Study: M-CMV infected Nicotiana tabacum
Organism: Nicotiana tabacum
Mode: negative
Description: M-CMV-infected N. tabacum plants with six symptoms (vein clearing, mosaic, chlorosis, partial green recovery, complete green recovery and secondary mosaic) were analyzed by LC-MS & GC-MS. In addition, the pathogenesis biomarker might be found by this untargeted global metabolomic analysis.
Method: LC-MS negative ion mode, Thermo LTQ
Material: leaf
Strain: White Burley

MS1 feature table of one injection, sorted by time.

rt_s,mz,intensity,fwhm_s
186,415.2,1.1e3,2
186,404.3,1.1e3,4
186,417.3,9.2e2,8
186,341.3,9.2e2,5
186,339.2,7.1e2,9
187,236.3,1.9e3,5
187,437.5,9.4e2,4
187,730.3,9.1e2,3
187,400.8,6.8e2,6
187,645.0,2.6e3,3
187,239.0,1.0e3,12
187,405.3,9.5e2,2
187,278.5,9.0e2,5
187,264.2,8.4e2,10
187,457.3,7.1e2,5
187,428.4,6.9e2,5
188,448.5,1.1e3,2
188,220.3,1.1e3,9
188,435.5,9.2e2,2
188,266.5,8.5e2,2
188,766.9,8.0e2,2
188,449.2,1.6e3,2
188,450.0,1.5e3,3
188,643.4,1.5e3,2
188,409.2,1.4e3,3
188,471.2,1.1e3,5
188,629.2,8.5e2,4
188,423.3,8.5e2,4
188,453.2,8.0e2,4
188,410.4,7.4e2,2
188,555.4,7.0e2,5
188,550.4,6.7e2,8
189,225.1,4.8e3,2
189,869.4,4.0e3,2
189,214.2,3.9e3,2
189,479.4,3.3e3,3
189,853.3,1.6e3,3
189,567.0,1.0e3,4
189,426.2,7.6e2,5
189,258.6,7.6e2,4
189,207.0,3.1e3,3
189,84.1,6.8e2,13
189,364.4,6.7e2,5
190,361.3,2.8e3,2
190,481.3,2.0e3,5
190,315.1,1.2e3,7
190,365.3,1.1e3,4
190,418.8,7.8e2,4
190,327.2,2.4e3,3
190,777.2,2.2e3,4
190,305.0,2.2e3,3
190,431.1,2.0e3,2
190,300.1,1.6e3,3
190,480.4,1.6e3,5
190,261.2,1.3e3,6
190,366.3,1.3e3,2
190,306.0,1.1e3,3
190,403.2,1.1e3,4
190,307.1,1.1e3,3
190,342.0,9.7e2,2
190,393.2,9.4e2,2
190,369.3,9.2e2,2
190,424.1,8.6e2,3
190,505.2,8.4e2,8
190,526.4,8.1e2,6
191,325.9,5.0e3,2
191,507.0,4.3e3,2
191,303.5,4.1e3,2
191,287.8,3.5e3,2
191,280.0,3.3e3,2
191,754.2,3.1e3,2
191,752.1,3.0e3,2
191,521.2,2.5e3,2
191,770.1,2.5e3,2
191,278.0,2.4e3,3
191,289.9,2.3e3,2
191,182.1,1.7e3,64
191,998.9,1.6e3,1
191,769.1,1.4e3,2
191,772.0,1.3e3,2
191,302.1,1.3e3,2
191,289.1,1.2e3,2
191,776.0,1.2e3,3
191,750.1,1.1e3,3
191,540.6,1.1e3,3
191,316.1,1.0e3,3
191,528.4,9.9e2,4
191,529.2,9.0e2,2
191,464.8,8.2e2,3
191,391.2,8.2e2,14
191,764.1,7.7e2,3
191,673.3,4.1e3,2
191,511.2,3.8e3,2
191,716.3,2.8e3,5
191,765.9,1.5e3,4
191,774.0,1.3e3,2
191,515.2,1.3e3,4
191,335.3,1.2e3,3
191,524.9,1.2e3,2
191,526.9,1.2e3,3
